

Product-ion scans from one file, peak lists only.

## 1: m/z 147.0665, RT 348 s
104.0494|100.0
147.0664|14.8
